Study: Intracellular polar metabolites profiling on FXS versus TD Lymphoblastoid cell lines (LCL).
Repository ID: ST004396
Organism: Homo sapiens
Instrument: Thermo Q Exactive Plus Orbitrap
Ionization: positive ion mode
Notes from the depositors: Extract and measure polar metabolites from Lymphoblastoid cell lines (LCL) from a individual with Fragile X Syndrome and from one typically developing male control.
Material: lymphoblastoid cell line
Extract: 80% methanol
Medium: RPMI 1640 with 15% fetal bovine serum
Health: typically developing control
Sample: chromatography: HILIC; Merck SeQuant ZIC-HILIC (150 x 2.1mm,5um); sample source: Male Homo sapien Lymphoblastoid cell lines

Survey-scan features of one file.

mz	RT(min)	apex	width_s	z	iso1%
184.084	8.65	1.1e6	16	-	-
184.045	8.65	5.0e5	6	-	-
339.108	8.67	3.8e6	11	1	12
156.042	8.67	3.3e6	11	-	-
206.055	8.67	3.2e6	17	1	5
185.071	8.67	1.7e6	13	-	-
216.063	8.67	1.0e6	11	-	-
389.121	8.67	9.3e5	13	1	15
184.073	8.70	4.9e8	16	1	6
367.139	8.70	4.5e7	11	1	10
171.149	8.70	3.3e6	7	-	-
395.161	8.70	1.4e6	18	-	-
125.000	8.70	1.4e6	16	-	-
98.984	8.70	6.3e5	7	-	-
550.205	8.72	8.7e5	8	-	-
86.097	8.77	2.6e6	11	-	-
427.106	8.77	9.2e5	14	-	-
176.103	8.79	9.8e5	14	-	-
134.045	8.82	6.2e6	10	1	5
88.040	8.82	9.0e5	10	-	-
159.077	8.82	5.5e5	13	-	-
74.097	8.86	3.6e6	23	-	-
147.076	8.91	5.3e6	23	1	5
84.045	8.91	2.3e6	4	-	-
258.110	8.91	8.0e5	6	-	-
83.061	8.91	7.7e5	254	-	-
123.040	8.91	7.0e5	27	-	-
428.036	8.93	2.1e6	11	1	10
124.039	8.96	4.0e6	12	-	-
104.071	8.98	6.0e5	12	-	-
138.055	9.03	5.7e5	7	-	-
104.107	9.06	1.0e7	4	1	7
212.043	9.06	2.0e6	10	1	4
144.982	9.08	1.9e6	7	-	-
86.097	9.08	1.4e6	30	-	-
118.086	9.08	6.5e5	55	-	-
204.087	9.10	1.7e6	12	1	9
608.089	9.10	1.5e6	13	1	20
138.055	9.10	6.8e5	7	1	7
114.066	9.10	4.7e5	12	-	-
104.107	9.13	2.3e7	4	1	3
124.039	9.13	3.8e6	7	-	-
123.055	9.15	1.5e6	26	-	-
164.067	9.15	7.2e5	93	1	6
88.076	9.18	2.4e6	13	-	-
365.105	9.22	8.8e5	9	1	11
234.077	9.22	4.7e5	7	-	-
123.041	9.25	7.9e5	22	-	-
88.076	9.27	2.3e6	7	-	-
104.107	9.32	4.7e7	9	1	6
164.008	9.32	5.0e5	12	-	-
283.045	9.34	1.0e6	9	1	5
142.026	9.39	7.3e6	13	1	2
130.050	9.39	1.2e6	26	-	-
204.087	9.39	5.9e5	16	1	9
134.045	9.42	7.9e5	11	-	-
136.062	9.44	1.7e6	7	-	-
144.982	9.44	1.5e6	35	1	5
98.985	9.49	5.2e5	13	-	-
416.860	9.51	5.9e5	16	1	6
124.039	9.54	5.2e6	26	-	-
96.045	9.54	1.2e6	172	1	6
171.149	9.61	3.3e6	123	-	-
123.056	9.63	1.8e6	30	-	-
114.092	9.66	5.1e5	16	-	-
131.118	9.68	8.8e5	32	-	-
508.003	9.77	1.0e7	14	1	11
570.999	9.77	1.0e6	13	1	31
529.970	9.77	9.8e5	13	1	27
627.949	9.77	4.5e5	14	1	27
104.107	9.80	3.4e7	20	1	6
213.098	9.82	9.5e5	110	1	11
147.076	9.82	6.6e5	36	-	-
136.062	9.85	8.0e6	25	1	6
124.040	9.85	4.3e6	73	-	-
74.097	9.85	3.5e6	9	-	-
214.091	9.85	5.9e5	115	-	-
422.036	9.94	9.7e5	13	1	10
584.089	9.94	5.8e5	12	1	20
405.009	9.97	1.2e6	13	1	11
105.111	10.02	6.9e5	22	-	-
100.112	10.06	1.1e6	99	-	-
74.097	10.18	3.8e6	28	-	-
123.056	10.28	1.9e6	49	-	-
88.076	10.33	2.5e6	98	-	-
242.642	10.43	6.1e5	16	-	-
709.648	10.50	7.5e5	19	-	-
621.444	10.50	6.3e5	26	-	-
709.934	10.52	2.5e6	22	1	5
709.791	10.52	1.6e6	22	1	8
828.089	10.52	1.2e6	23	3	75
827.921	10.52	1.0e6	19	3	116
710.507	10.52	4.7e5	25	-	-
621.319	10.55	6.3e5	20	-	-
710.077	10.60	2.2e6	22	-	-
710.220	10.60	1.5e6	23	1	2
710.364	10.60	9.7e5	25	-	-
621.569	10.60	4.5e5	22	-	-
621.193	10.60	4.5e5	25	-	-
203.150	10.62	9.1e5	19	1	9
